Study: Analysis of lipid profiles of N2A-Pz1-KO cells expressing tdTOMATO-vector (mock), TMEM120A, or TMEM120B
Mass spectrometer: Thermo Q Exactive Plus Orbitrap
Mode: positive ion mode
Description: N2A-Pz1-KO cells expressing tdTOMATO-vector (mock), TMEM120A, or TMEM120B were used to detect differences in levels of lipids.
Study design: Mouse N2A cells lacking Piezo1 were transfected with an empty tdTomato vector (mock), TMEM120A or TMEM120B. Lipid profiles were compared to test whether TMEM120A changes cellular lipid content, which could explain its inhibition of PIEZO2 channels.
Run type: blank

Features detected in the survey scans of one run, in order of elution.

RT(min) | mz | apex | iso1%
18.96 | 372.166 | 1.5e4 | -
18.99 | 446.238 | 1.4e4 | -
19.00 | 321.239 | 1.5e4 | -
19.00 | 567.913 | 3.8e4 | -
19.00 | 315.178 | 1.4e4 | -
19.02 | 487.446 | 1.5e4 | -
19.02 | 450.357 | 1.3e4 | -
19.04 | 657.993 | 2.7e4 | -
19.04 | 453.794 | 1.3e4 | -
19.05 | 433.330 | 1.5e4 | -
19.07 | 326.378 | 1.8e4 | -
19.07 | 422.269 | 1.4e4 | -
19.08 | 537.535 | 1.4e4 | -
19.08 | 483.408 | 1.4e4 | -
19.12 | 385.178 | 4.3e4 | -
19.13 | 752.564 | 1.5e4 | -
19.14 | 340.269 | 1.4e4 | -
19.17 | 568.983 | 2.5e4 | -
19.18 | 567.915 | 3.0e4 | -
19.19 | 332.212 | 1.3e4 | -
19.21 | 567.914 | 3.1e4 | -
19.21 | 370.295 | 1.4e4 | -
19.21 | 451.797 | 1.3e4 | -
19.22 | 399.308 | 1.3e4 | -
19.28 | 567.913 | 2.9e4 | -
19.28 | 305.251 | 1.3e4 | -
19.29 | 333.334 | 1.5e4 | -
19.29 | 470.332 | 1.3e4 | -
19.29 | 363.230 | 1.3e4 | -
19.29 | 478.816 | 1.3e4 | -
19.31 | 465.295 | 1.3e4 | -
19.32 | 449.020 | 1.3e4 | -
19.36 | 679.037 | 1.3e4 | -
19.37 | 556.441 | 2.3e4 | -
19.38 | 349.215 | 1.4e4 | -
19.38 | 303.141 | 1.4e4 | -
19.38 | 567.913 | 3.3e4 | -
19.38 | 533.920 | 1.3e4 | -
19.39 | 321.315 | 1.3e4 | -
19.41 | 562.916 | 1.3e4 | -
